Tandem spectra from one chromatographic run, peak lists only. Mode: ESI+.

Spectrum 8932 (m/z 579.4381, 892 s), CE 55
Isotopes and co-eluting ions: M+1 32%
55.0551 561
67.0549 748
69.0706 474
95.0862 999
178.0779 526
179.0856 893
207.1228 713
216.2283 433
263.8369 440
304.8732 662

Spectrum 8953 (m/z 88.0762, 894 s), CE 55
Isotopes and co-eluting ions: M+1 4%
70.0659 53
88.0763 999

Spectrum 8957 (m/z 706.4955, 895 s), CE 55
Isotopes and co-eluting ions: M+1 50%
57.0706 202
179.0857 96
202.1525 350
251.0467 133
304.8772 189
327.0782 999
328.0821 71
383.1404 426
439.2036 296
495.2672 86

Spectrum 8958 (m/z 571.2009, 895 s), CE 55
57.0708 712
69.0706 478
81.0705 999
83.0861 671
95.0861 928
107.0860 478
124.1123 646
179.0863 602
304.8618 555
304.8792 614

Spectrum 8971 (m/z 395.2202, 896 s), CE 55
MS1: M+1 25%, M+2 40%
116.9723 738
116.9848 566
131.0004 533
134.0966 681
143.0003 451
145.0160 224
157.0159 235
170.9951 225
174.9902 999
189.0057 613

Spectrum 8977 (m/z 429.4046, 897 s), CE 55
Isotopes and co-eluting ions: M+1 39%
51.0104 572
69.0706 844
81.0705 706
91.0580 999
95.0859 859
167.0552 782
179.0848 542
230.8353 579
235.2576 565
304.8712 552

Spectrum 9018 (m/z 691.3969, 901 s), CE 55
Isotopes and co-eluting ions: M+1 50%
95.1148 274
123.0611 303
179.0863 337
213.9093 272
241.0697 297
304.8617 999
304.8832 968
401.3927 337
484.4876 281
540.1580 299

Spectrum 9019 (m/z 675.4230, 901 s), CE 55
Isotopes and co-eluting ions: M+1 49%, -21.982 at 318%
55.0550 578
60.9407 556
80.8754 667
95.0861 793
119.0856 618
163.1119 999
179.0860 710
304.8762 595
408.2837 614
445.0670 555

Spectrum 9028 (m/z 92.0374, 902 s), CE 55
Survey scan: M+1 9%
52.0191 999
59.9311 255
65.0394 200
66.0222 124
66.0346 177
89.0026 485

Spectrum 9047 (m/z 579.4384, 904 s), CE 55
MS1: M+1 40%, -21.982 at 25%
63.0165 571
69.0707 535
71.0156 440
88.0971 506
95.0861 999
100.8654 530
128.8468 446
132.1771 430
179.0855 648
464.9763 524

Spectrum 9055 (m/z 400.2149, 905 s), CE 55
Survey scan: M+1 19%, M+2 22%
61.0683 239
62.9297 307
81.0705 253
103.9560 228
120.9654 260
121.9663 999
134.9932 188
137.8707 198
144.9822 255
178.9835 318

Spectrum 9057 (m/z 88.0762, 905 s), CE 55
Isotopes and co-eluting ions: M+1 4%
70.0658 47
72.0451 6
88.0763 999

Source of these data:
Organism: Bacteroides thetaiotaomicron
Mass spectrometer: Thermo Q-Exactive HF
Treatment: 13C-labelled inulin tracer
Strain: ATCC 29148
Method: Fmoc-derivatization-LC-HRMS
Time: 24 h
Material: microbial cells
Sample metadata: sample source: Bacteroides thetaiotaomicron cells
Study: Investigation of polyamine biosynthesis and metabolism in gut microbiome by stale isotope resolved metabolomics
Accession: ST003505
